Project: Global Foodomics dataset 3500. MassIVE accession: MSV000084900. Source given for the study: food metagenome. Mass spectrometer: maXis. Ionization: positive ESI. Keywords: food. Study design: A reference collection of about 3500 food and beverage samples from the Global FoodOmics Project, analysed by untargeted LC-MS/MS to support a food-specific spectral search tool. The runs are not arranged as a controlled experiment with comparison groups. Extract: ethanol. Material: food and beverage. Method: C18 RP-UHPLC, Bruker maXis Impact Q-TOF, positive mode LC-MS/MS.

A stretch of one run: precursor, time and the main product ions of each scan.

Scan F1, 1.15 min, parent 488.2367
dominant (> 60 %): m/z 201.123 173.091 169.133
major (25–60 %): m/z 302.172 197.128 159.112
minor (5–25 %): m/z 260.123 229.120 205.116 202.124 187.108 170.136 157.098 132.101 129.102 110.071 86.098 70.067

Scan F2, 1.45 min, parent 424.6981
dominant (> 60 %): m/z 120.080
major (25–60 %): m/z 136.075
minor (5–25 %): m/z 343.208 288.081 272.171 255.144 249.161 191.118 175.117 137.078 121.084
trace (≤ 5 %): m/z 261.144 231.059 219.110 158.093 140.081 103.054 86.096

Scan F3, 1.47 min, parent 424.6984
dominant (> 60 %): m/z 120.081
minor (5–25 %): m/z 343.208 288.082 272.171 255.145 191.117 175.118 173.056 136.075 121.084
trace (≤ 5 %): m/z 359.119 256.147 249.159 244.093 219.112 212.138 158.091 140.081

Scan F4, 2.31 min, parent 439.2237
dominant (> 60 %): m/z 215.137 110.071
major (25–60 %): m/z 396.152 354.171 267.107 227.102 199.106 143.118
minor (5–25 %): m/z 424.145 378.138 356.146 354.670 352.198 235.116 221.102 203.102 72.082 70.066

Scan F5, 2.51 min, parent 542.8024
dominant (> 60 %): m/z 201.123
major (25–60 %): m/z 283.128 244.093 229.119
minor (5–25 %): m/z 467.259 428.746 386.233 385.733 385.233 275.205 242.111 202.127 173.131 157.096 136.075 133.060 129.101 86.097

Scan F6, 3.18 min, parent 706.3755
dominant (> 60 %): m/z 345.176
major (25–60 %): m/z 226.118
minor (5–25 %): m/z 706.375 509.243 508.240 346.180 328.150 327.166 248.123 231.097 230.113 199.143 198.123 171.149 136.075
trace (≤ 5 %): m/z 389.182 261.123 227.121

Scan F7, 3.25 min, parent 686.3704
dominant (> 60 %): m/z 458.260
major (25–60 %): m/z 686.371 540.300 427.216 409.207 260.160 199.106 181.097 147.076
minor (5–25 %): m/z 522.291 459.262 314.136 312.191 296.122 294.181 229.118 201.124 171.112

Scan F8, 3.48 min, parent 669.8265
dominant (> 60 %): m/z 136.075
minor (5–25 %): m/z 622.025 605.794 337.115 336.116 292.127 260.194 227.102 221.089 216.096 215.137 207.112 183.147 147.114 137.079 129.101 120.079 86.097

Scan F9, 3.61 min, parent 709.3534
dominant (> 60 %): m/z 348.156
major (25–60 %): m/z 511.219 229.098 201.104 136.074
minor (5–25 %): m/z 709.353 512.221 362.203 350.155 349.158 330.146 261.121 251.103 233.127 199.142 171.148 153.101
trace (≤ 5 %): m/z 230.103

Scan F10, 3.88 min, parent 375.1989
dominant (> 60 %): m/z 188.069
major (25–60 %): m/z 146.058 143.116
minor (5–25 %): m/z 205.095 189.072 159.090 144.079 86.096
trace (≤ 5 %): m/z 170.056 160.092 147.061 144.119 136.073 132.079 129.102 120.079 118.063 110.069

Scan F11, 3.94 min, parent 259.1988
dominant (> 60 %): m/z 160.131 86.096
major (25–60 %): m/z 72.082
minor (5–25 %): m/z 161.136 146.115 120.080
trace (≤ 5 %): m/z 257.162 202.056 130.085 130.063 127.028 123.054 121.085 110.071 103.052 87.099 84.078 73.086

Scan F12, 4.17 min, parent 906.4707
dominant (> 60 %): m/z 531.255
major (25–60 %): m/z 906.469 694.318 532.258
minor (5–25 %): m/z 760.399 695.321 533.260 513.245 434.204 385.187 284.138 256.144 248.123 213.159 136.075
trace (≤ 5 %): m/z 447.202 285.142 185.164

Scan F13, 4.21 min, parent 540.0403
dominant (> 60 %): m/z 120.080
minor (5–25 %): m/z 508.303 485.294 441.269 308.171 288.082 276.133 272.172 255.145 237.133 205.097 177.102 121.084
trace (≤ 5 %): m/z 468.268 212.139 175.119 129.065 70.066

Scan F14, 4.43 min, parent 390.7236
dominant (> 60 %): m/z 201.122
major (25–60 %): m/z 235.117 160.132 86.096
minor (5–25 %): m/z 306.154 209.102 207.124 202.124 184.096 183.110 181.106 166.060 162.102 157.132 156.100 141.102 120.079 110.071

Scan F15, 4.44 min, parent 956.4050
dominant (> 60 %): m/z 529.212 416.128
major (25–60 %): m/z 956.399 671.283 600.249 287.085 245.075
minor (5–25 %): m/z 930.301 784.364 672.289 650.319 649.311 631.304 621.321 601.251 530.214 417.130 172.060

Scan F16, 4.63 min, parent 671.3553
dominant (> 60 %): m/z 498.343 227.178 199.182 129.105 120.082 86.098
major (25–60 %): m/z 249.126 233.166 136.075
minor (5–25 %): m/z 499.347 277.120 229.118 215.139 201.127 183.151 175.120 159.092 110.073

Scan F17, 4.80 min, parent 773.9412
dominant (> 60 %): m/z 462.266
major (25–60 %): m/z 480.277 463.269
minor (5–25 %): m/z 498.287 481.279 464.267 338.255 337.251
trace (≤ 5 %): m/z 516.297 499.290 482.279 319.241 227.142 208.063 126.021

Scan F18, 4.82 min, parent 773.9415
dominant (> 60 %): m/z 462.266
major (25–60 %): m/z 480.277 463.269
minor (5–25 %): m/z 498.287 481.280 464.267 338.254 337.251
trace (≤ 5 %): m/z 516.297 499.290 482.279 319.241 227.142 126.021

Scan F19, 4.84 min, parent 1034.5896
dominant (> 60 %): m/z 462.266
major (25–60 %): m/z 498.287 480.277 463.269
minor (5–25 %): m/z 1032.589 1031.587 516.297 499.290 481.280 464.267 337.252
trace (≤ 5 %): m/z 517.301 500.289 482.278 338.254

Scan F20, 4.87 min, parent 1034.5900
dominant (> 60 %): m/z 462.266
major (25–60 %): m/z 498.287 480.277 463.270
minor (5–25 %): m/z 1032.590 1031.588 516.298 499.290 481.280 464.267 337.252
trace (≤ 5 %): m/z 517.301 500.288 482.278 338.255

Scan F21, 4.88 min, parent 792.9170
dominant (> 60 %): m/z 462.267
major (25–60 %): m/z 500.212 463.270 337.252
minor (5–25 %): m/z 554.242 538.283 536.239 520.271 518.222 501.216 498.287 481.277 480.276 464.265 338.257 319.240
trace (≤ 5 %): m/z 555.248 539.281

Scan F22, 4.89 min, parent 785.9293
dominant (> 60 %): m/z 462.266
major (25–60 %): m/z 538.281 463.269
minor (5–25 %): m/z 539.281 520.269 502.260 498.289 484.248 481.279 480.276 464.266 413.264 338.254 337.252
trace (≤ 5 %): m/z 540.279 521.272 395.253 319.240

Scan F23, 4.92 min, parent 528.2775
dominant (> 60 %): m/z 474.247 462.266
major (25–60 %): m/z 474.748 337.252
minor (5–25 %): m/z 502.258 498.286 480.275 475.245 413.268 319.241 227.143 209.133 208.061 159.115 148.002 126.022 120.080
trace (≤ 5 %): m/z 213.160

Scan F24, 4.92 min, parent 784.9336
dominant (> 60 %): m/z 462.266
major (25–60 %): m/z 538.279
minor (5–25 %): m/z 539.281 520.268 502.259 498.288 484.249 481.277 480.275 464.265 463.268 413.266 395.251 338.254 337.251 319.235 129.102 126.024

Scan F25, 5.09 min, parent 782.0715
dominant (> 60 %): m/z 782.073
major (25–60 %): m/z 738.375 136.075 129.102
minor (5–25 %): m/z 739.381 693.873 626.294 625.292 556.299 490.283 479.237 395.204 260.142 229.120 201.124 120.079 86.097 84.082

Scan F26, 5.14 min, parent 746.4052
dominant (> 60 %): m/z 746.405
major (25–60 %): m/z 631.378 518.292 136.075 129.102
minor (5–25 %): m/z 632.381 583.832 535.779 519.295 405.208 380.238 342.201 260.142 229.118 201.122 175.119 104.053 86.097

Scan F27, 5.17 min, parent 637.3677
dominant (> 60 %): m/z 263.138
minor (5–25 %): m/z 538.250 458.292 327.213 283.147 264.140 243.107 201.123 199.106 183.150 136.074 129.102 120.079 110.071 86.097 70.066
trace (≤ 5 %): m/z 376.216 311.141

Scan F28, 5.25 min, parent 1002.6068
dominant (> 60 %): m/z 464.283
major (25–60 %): m/z 465.287
minor (5–25 %): m/z 483.297 482.294 466.285
trace (≤ 5 %): m/z 500.305

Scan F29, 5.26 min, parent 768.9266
dominant (> 60 %): m/z 464.283
major (25–60 %): m/z 465.286
minor (5–25 %): m/z 522.290 520.243 503.233 502.231 486.267 466.283 339.266
trace (≤ 5 %): m/z 504.275 504.231 482.295 340.274 288.129 215.179 208.065 201.164 126.023

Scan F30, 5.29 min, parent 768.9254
dominant (> 60 %): m/z 464.283
major (25–60 %): m/z 465.287
minor (5–25 %): m/z 522.288 520.235 504.275 503.239 502.232 486.267 466.285 339.268
trace (≤ 5 %): m/z 538.254 504.231 483.303 482.298 340.269 215.179 201.163 126.023

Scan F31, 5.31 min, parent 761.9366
dominant (> 60 %): m/z 464.283
major (25–60 %): m/z 486.264 465.287
minor (5–25 %): m/z 523.290 522.285 505.276 504.277 487.267 482.295 466.283 339.268 148.002
trace (≤ 5 %): m/z 524.290 321.260 302.143 208.062 201.161 184.073

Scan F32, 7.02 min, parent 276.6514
dominant (> 60 %): m/z 184.072
major (25–60 %): m/z 216.977
minor (5–25 %): m/z 244.025 228.977 210.965 198.968 167.021 163.015 162.944 154.945 149.012 139.032 136.930 130.999 124.999 112.991 104.105 86.097

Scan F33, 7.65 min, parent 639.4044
dominant (> 60 %): m/z 639.409
trace (≤ 5 %): m/z 184.073 104.104

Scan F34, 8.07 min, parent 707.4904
dominant (> 60 %): m/z 707.492
trace (≤ 5 %): m/z 367.283 291.227 247.208 184.075

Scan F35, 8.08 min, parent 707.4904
dominant (> 60 %): m/z 707.492
minor (5–25 %): m/z 367.283 184.073

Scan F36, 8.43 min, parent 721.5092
dominant (> 60 %): m/z 721.507
minor (5–25 %): m/z 184.073

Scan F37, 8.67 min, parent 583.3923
dominant (> 60 %): m/z 583.395
minor (5–25 %): m/z 580.372
trace (≤ 5 %): m/z 558.019 367.198 184.076

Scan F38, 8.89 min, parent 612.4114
dominant (> 60 %): m/z 612.415

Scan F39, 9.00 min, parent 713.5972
dominant (> 60 %): m/z 574.560 556.547
major (25–60 %): m/z 575.562 557.553 236.237
minor (5–25 %): m/z 576.563 558.553 362.349 237.239 140.048
trace (≤ 5 %): m/z 711.424 695.580 572.543 135.117

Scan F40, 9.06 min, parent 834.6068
dominant (> 60 %): m/z 184.073
minor (5–25 %): m/z 834.603 652.543 651.535 185.076
trace (≤ 5 %): m/z 831.561 653.546 125.000

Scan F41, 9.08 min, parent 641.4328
dominant (> 60 %): m/z 641.435

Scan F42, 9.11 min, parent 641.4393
dominant (> 60 %): m/z 641.437
trace (≤ 5 %): m/z 447.298 184.073

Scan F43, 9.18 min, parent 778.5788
dominant (> 60 %): m/z 184.073
minor (5–25 %): m/z 638.562 637.556 636.603 635.603 185.077
trace (≤ 5 %): m/z 776.604 775.601 639.572 387.295 385.275 127.148

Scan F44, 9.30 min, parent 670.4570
dominant (> 60 %): m/z 670.458
trace (≤ 5 %): m/z 668.402 667.401 283.267

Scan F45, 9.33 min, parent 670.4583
dominant (> 60 %): m/z 670.457
trace (≤ 5 %): m/z 668.407 667.412 389.251

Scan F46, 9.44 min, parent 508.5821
dominant (> 60 %): m/z 508.584
trace (≤ 5 %): m/z 508.493

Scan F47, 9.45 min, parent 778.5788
dominant (> 60 %): m/z 184.074
minor (5–25 %): m/z 776.614 721.534 720.533 638.560 637.556 636.604 635.600 596.537 387.289 186.080 185.076
trace (≤ 5 %): m/z 775.640 639.567 597.542 341.305 146.981 86.098

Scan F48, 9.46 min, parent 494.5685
dominant (> 60 %): m/z 494.568
minor (5–25 %): m/z 492.553
trace (≤ 5 %): m/z 242.284 184.074

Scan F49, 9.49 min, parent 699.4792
dominant (> 60 %): m/z 699.479
minor (5–25 %): m/z 575.560 574.553 557.547 556.549 236.237 184.075
trace (≤ 5 %): m/z 576.564 363.350 362.353

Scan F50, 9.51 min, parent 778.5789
dominant (> 60 %): m/z 184.074
minor (5–25 %): m/z 776.616 720.533 638.561 637.557 636.601 635.601 596.538 387.292 185.078
trace (≤ 5 %): m/z 721.530 639.567 597.543 341.307 186.080 146.981 135.116 124.998

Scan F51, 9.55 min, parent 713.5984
dominant (> 60 %): m/z 574.558
major (25–60 %): m/z 575.560 557.551 556.546
minor (5–25 %): m/z 711.431 576.568 558.554 362.342 237.242 236.239 184.071 140.047
trace (≤ 5 %): m/z 695.590 586.559 363.345 219.212 135.118

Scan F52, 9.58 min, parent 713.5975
dominant (> 60 %): m/z 574.558
major (25–60 %): m/z 575.561 556.547
minor (5–25 %): m/z 576.561 558.552 557.549 362.344 236.238 140.050
trace (≤ 5 %): m/z 711.432 695.593 577.575 574.438 363.351 237.222 184.071 121.100

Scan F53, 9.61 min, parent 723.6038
dominant (> 60 %): m/z 723.603
major (25–60 %): m/z 184.074
trace (≤ 5 %): m/z 720.602 720.560

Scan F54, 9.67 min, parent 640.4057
dominant (> 60 %): m/z 640.406
minor (5–25 %): m/z 617.903 87.046

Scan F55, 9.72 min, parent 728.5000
dominant (> 60 %): m/z 728.500
minor (5–25 %): m/z 339.288 184.073
trace (≤ 5 %): m/z 574.564 556.551 447.294 340.295 307.302

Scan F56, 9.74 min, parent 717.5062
dominant (> 60 %): m/z 184.074
major (25–60 %): m/z 575.561 557.551
minor (5–25 %): m/z 621.421 576.560 574.557 563.377 558.558 556.546 506.340 505.344 503.322 447.294 389.252 237.242 236.238 233.174 175.133

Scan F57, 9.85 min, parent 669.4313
dominant (> 60 %): m/z 669.432
minor (5–25 %): m/z 667.402 646.921 184.077

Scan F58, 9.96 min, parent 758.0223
dominant (> 60 %): m/z 184.074
major (25–60 %): m/z 758.024
trace (≤ 5 %): m/z 756.514 755.460 185.077

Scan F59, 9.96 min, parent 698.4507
dominant (> 60 %): m/z 698.451
minor (5–25 %): m/z 675.958 675.456 574.560 556.548
trace (≤ 5 %): m/z 676.450 575.571 236.238 184.074

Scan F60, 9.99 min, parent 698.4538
dominant (> 60 %): m/z 698.453
minor (5–25 %): m/z 675.443
trace (≤ 5 %): m/z 695.471 676.453 675.949 575.556 574.567 556.543 337.270 236.236 184.071
